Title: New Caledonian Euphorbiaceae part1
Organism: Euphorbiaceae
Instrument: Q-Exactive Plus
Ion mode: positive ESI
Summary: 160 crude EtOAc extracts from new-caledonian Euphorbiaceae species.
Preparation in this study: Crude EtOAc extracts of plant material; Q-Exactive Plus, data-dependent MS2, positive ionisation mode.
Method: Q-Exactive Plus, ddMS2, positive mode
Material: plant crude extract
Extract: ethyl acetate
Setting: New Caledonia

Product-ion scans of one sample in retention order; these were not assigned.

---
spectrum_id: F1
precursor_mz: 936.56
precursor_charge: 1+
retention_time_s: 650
mz_array: [607.2676, 606.2830, 547.2333, 521.2526, 520.2461, 505.2535, 504.2474, 503.2439, 477.2660, 476.2589]
intensity_array: [110, 96, 88, 61, 123, 71, 549, 999, 59, 100]

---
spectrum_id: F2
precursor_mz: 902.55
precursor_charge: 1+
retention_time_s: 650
mz_array: [625.3035, 591.2608, 575.2667, 547.2744, 519.2395, 515.2452, 492.2531, 473.2344, 460.2261, 459.2182]
intensity_array: [361, 473, 999, 453, 651, 680, 719, 785, 999, 605]

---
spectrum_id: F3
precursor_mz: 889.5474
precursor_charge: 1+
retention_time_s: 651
mz_array: [611.2504, 593.2386, 561.2131, 551.2294, 543.2026, 534.2195, 533.2180, 517.2236, 505.2233, 487.2128]
intensity_array: [54, 177, 222, 74, 45, 201, 999, 161, 160, 149]

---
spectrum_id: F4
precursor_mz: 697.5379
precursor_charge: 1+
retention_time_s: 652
mz_array: [335.1831, 318.1755, 317.1723, 311.2934, 240.1285, 239.1253, 221.1155, 203.1039, 121.1013, 95.0858]
intensity_array: [51, 77, 999, 26, 35, 661, 32, 106, 27, 41]

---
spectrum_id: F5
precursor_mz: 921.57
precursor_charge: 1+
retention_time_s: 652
mz_array: [592.2635, 591.2607, 560.2372, 533.2456, 532.2423, 531.2395, 505.2545, 504.2486, 503.2443, 477.2643]
intensity_array: [577, 284, 516, 329, 999, 546, 297, 623, 354, 330]

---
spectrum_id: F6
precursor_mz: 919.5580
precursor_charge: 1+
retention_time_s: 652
mz_array: [592.2649, 591.2612, 559.2349, 532.2438, 531.2399, 515.2453, 504.2519, 503.2454, 485.2342, 476.2604]
intensity_array: [182, 643, 500, 253, 999, 276, 298, 638, 202, 391]

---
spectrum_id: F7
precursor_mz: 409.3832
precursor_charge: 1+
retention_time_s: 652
mz_array: [149.1326, 137.1327, 135.1170, 123.1171, 121.1015, 109.1015, 107.0859, 95.0860, 81.0705, 69.0706]
intensity_array: [269, 726, 268, 359, 300, 578, 259, 999, 572, 183]

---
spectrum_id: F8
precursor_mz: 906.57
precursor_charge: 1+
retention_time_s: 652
mz_array: [577.2723, 576.2694, 517.2514, 516.2481, 488.2533, 475.2407, 474.2372, 473.2336, 461.2258, 460.2213]
intensity_array: [999, 834, 581, 631, 358, 610, 761, 350, 408, 390]

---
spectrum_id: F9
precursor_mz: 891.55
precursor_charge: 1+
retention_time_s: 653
mz_array: [594.2429, 562.2156, 561.2120, 535.2233, 534.2207, 533.2178, 518.2264, 506.2267, 505.2224, 488.2175]
intensity_array: [175, 216, 114, 290, 999, 588, 155, 163, 128, 172]

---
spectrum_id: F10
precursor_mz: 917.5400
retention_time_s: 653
mz_array: [595.2540, 565.2436, 547.2331, 537.2503, 535.2319, 529.2234, 517.2224, 503.2447, 501.2308, 474.2024]
intensity_array: [521, 368, 606, 405, 358, 307, 315, 999, 315, 332]

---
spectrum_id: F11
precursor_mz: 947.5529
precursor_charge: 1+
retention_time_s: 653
mz_array: [619.2567, 592.2643, 591.2610, 563.2695, 559.2345, 531.2398, 503.2506, 489.2291, 475.2115, 473.2359]
intensity_array: [390, 206, 999, 186, 279, 673, 320, 192, 293, 195]

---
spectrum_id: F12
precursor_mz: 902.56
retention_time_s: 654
mz_array: [661.3027, 601.2818, 575.2662, 547.2717, 519.2375, 515.2452, 487.2505, 473.2343, 460.2255, 459.2182]
intensity_array: [173, 180, 999, 271, 89, 682, 329, 769, 108, 362]

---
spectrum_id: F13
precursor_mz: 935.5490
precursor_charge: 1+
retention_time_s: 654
mz_array: [665.2941, 660.2921, 607.2531, 589.2433, 575.2254, 547.2296, 520.2507, 519.2403, 503.2456, 459.2191]
intensity_array: [431, 992, 539, 645, 571, 668, 757, 983, 999, 532]

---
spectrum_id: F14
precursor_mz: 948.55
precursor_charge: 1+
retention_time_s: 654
mz_array: [620.2568, 619.2537, 592.2630, 591.2593, 563.2661, 559.2328, 532.2424, 531.2388, 503.2475, 475.2104]
intensity_array: [260, 426, 693, 999, 216, 341, 358, 732, 352, 334]

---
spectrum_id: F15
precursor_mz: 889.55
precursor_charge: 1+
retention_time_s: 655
mz_array: [829.5537, 828.5532, 594.2816, 593.2723, 561.2144, 534.2554, 533.2153, 474.2398, 460.2228, 459.2189]
intensity_array: [375, 623, 574, 361, 244, 393, 999, 199, 296, 200]

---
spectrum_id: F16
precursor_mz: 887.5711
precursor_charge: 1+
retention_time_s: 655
mz_array: [887.5660, 828.5503, 827.5462, 594.2787, 593.2756, 575.2650, 534.2583, 533.2601, 473.2338, 459.2169]
intensity_array: [596, 903, 792, 529, 999, 412, 437, 739, 426, 490]

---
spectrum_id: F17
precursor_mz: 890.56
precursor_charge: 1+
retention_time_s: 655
mz_array: [830.5546, 829.5532, 595.2836, 594.2794, 593.2433, 561.2140, 535.2673, 534.2137, 533.2167, 460.2201]
intensity_array: [214, 508, 322, 227, 174, 190, 206, 528, 999, 175]

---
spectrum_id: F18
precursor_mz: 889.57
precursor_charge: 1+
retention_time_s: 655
mz_array: [889.5723, 829.5530, 828.5495, 594.2794, 593.2754, 576.2684, 534.2635, 533.2113, 474.2366, 460.2207]
intensity_array: [630, 689, 999, 678, 470, 346, 623, 822, 338, 426]

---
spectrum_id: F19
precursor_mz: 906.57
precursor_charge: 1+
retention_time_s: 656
mz_array: [577.2720, 576.2691, 517.2512, 516.2479, 488.2531, 475.2404, 474.2371, 473.2337, 461.2259, 460.2213]
intensity_array: [999, 890, 554, 645, 330, 632, 820, 381, 358, 402]

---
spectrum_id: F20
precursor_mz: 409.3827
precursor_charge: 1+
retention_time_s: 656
mz_array: [149.1326, 137.1326, 135.1170, 123.1171, 121.1014, 109.1015, 107.0859, 95.0860, 81.0705, 69.0705]
intensity_array: [264, 658, 229, 293, 265, 539, 226, 999, 515, 172]

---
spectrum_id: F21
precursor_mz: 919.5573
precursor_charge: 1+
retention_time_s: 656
mz_array: [591.2615, 559.2339, 553.2405, 552.2346, 535.2296, 531.2394, 518.2276, 517.2234, 504.2517, 503.2464]
intensity_array: [651, 500, 999, 772, 470, 970, 909, 590, 550, 942]

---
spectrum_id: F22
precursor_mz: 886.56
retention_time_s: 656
mz_array: [827.5469, 809.5372, 593.2764, 575.2658, 547.2768, 533.2554, 515.2451, 487.2510, 473.2339, 459.2177]
intensity_array: [999, 213, 637, 360, 141, 577, 242, 200, 320, 406]

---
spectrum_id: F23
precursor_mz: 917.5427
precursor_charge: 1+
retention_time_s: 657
mz_array: [621.2347, 579.2242, 561.2124, 553.2407, 552.2370, 551.2294, 535.2350, 518.2276, 517.2242, 503.2467]
intensity_array: [174, 318, 347, 197, 999, 460, 420, 223, 944, 140]

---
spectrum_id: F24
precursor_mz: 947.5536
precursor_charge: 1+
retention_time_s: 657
mz_array: [619.2558, 592.2653, 591.2618, 581.2399, 563.2708, 559.2375, 531.2407, 503.2496, 489.2319, 475.2122]
intensity_array: [355, 183, 999, 169, 198, 265, 571, 243, 160, 293]

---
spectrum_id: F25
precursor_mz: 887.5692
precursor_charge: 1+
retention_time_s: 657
mz_array: [887.5680, 828.5495, 827.5471, 809.5370, 593.2761, 575.2656, 533.2552, 515.2445, 473.2336, 459.2177]
intensity_array: [868, 389, 999, 209, 762, 410, 633, 262, 357, 405]

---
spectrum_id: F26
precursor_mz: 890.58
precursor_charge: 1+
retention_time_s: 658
mz_array: [890.5772, 830.5553, 829.5540, 811.5434, 595.2824, 594.2796, 535.2630, 534.2642, 461.2280, 460.2223]
intensity_array: [434, 438, 999, 285, 588, 528, 475, 437, 323, 272]

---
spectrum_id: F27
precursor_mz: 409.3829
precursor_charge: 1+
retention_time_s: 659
mz_array: [149.1326, 137.1326, 135.1169, 123.1170, 121.1013, 109.1015, 107.0858, 95.0860, 81.0704, 69.0704]
intensity_array: [321, 790, 299, 356, 318, 547, 241, 999, 608, 214]

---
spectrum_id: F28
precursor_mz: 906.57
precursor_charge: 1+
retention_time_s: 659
mz_array: [577.2743, 576.2719, 549.2341, 548.2408, 517.2513, 516.2473, 475.2405, 474.2379, 461.2254, 460.2217]
intensity_array: [999, 921, 655, 574, 582, 649, 614, 827, 691, 710]

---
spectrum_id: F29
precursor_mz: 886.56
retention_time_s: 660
mz_array: [827.5455, 809.5352, 609.2698, 593.2753, 592.2672, 575.2646, 549.2490, 533.2544, 473.2329, 459.2167]
intensity_array: [971, 271, 635, 999, 265, 354, 848, 835, 320, 423]

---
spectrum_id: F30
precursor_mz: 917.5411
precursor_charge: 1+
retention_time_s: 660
mz_array: [621.2346, 579.2240, 561.2133, 553.2412, 552.2368, 551.2292, 535.2349, 518.2272, 517.2241, 507.2405]
intensity_array: [170, 320, 350, 178, 999, 458, 395, 227, 870, 128]

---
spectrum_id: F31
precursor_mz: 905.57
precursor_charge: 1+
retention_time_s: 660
mz_array: [576.2725, 548.2401, 521.2487, 520.2430, 519.2388, 516.2485, 493.2565, 474.2381, 461.2291, 460.2235]
intensity_array: [843, 738, 454, 900, 490, 543, 580, 644, 999, 962]

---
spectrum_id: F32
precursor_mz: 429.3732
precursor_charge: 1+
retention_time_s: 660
mz_array: [311.2937, 205.1231, 177.0914, 165.0911, 164.0837, 163.1117, 95.0859, 71.0862, 63.9447, 57.0706]
intensity_array: [122, 133, 134, 999, 124, 150, 114, 119, 209, 200]
